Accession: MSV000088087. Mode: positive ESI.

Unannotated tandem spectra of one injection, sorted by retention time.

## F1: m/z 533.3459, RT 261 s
85.029 (int. 82)
90.977 (int. 174)
91.888 (int. 105)
109.102 (int. 127)
121.102 (int. 97)
131.050 (int. 164)
381.315 (int. 122)
382.317 (int. 86)
399.326 (int. 97)
533.346 (int. 999)

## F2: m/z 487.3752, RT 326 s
69.070 (int. 38)
80.948 (int. 33)
81.070 (int. 37)
90.977 (int. 55)
91.888 (int. 39)
109.101 (int. 37)
158.964 (int. 31)
165.091 (int. 31)
419.278 (int. 34)
487.376 (int. 999)

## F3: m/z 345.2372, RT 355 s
67.055 (int. 6)
69.070 (int. 7)
81.070 (int. 8)
83.086 (int. 6)
95.086 (int. 9)
97.101 (int. 7)
109.101 (int. 6)
165.091 (int. 7)
345.238 (int. 999)

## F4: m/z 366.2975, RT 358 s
57.070 (int. 91)
69.070 (int. 76)
81.070 (int. 69)
83.086 (int. 95)
95.086 (int. 90)
109.101 (int. 72)
121.101 (int. 58)
147.117 (int. 56)
219.118 (int. 50)
366.298 (int. 999)

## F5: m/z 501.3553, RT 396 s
69.070 (int. 80)
85.065 (int. 75)
98.975 (int. 83)
133.102 (int. 118)
159.204 (int. 82)
219.063 (int. 80)
249.311 (int. 76)
452.220 (int. 100)
487.960 (int. 95)
501.354 (int. 999)

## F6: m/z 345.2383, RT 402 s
69.070 (int. 86)
89.060 (int. 105)
90.977 (int. 97)
101.060 (int. 64)
104.107 (int. 141)
105.111 (int. 71)
133.086 (int. 62)
151.096 (int. 66)
169.086 (int. 64)
345.239 (int. 999)

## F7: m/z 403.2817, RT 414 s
95.086 (int. 75)
113.060 (int. 82)
120.081 (int. 91)
125.021 (int. 145)
137.060 (int. 71)
166.086 (int. 101)
184.890 (int. 87)
200.863 (int. 118)
392.986 (int. 67)
403.282 (int. 999)
